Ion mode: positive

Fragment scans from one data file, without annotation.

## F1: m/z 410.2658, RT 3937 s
410.266[100]
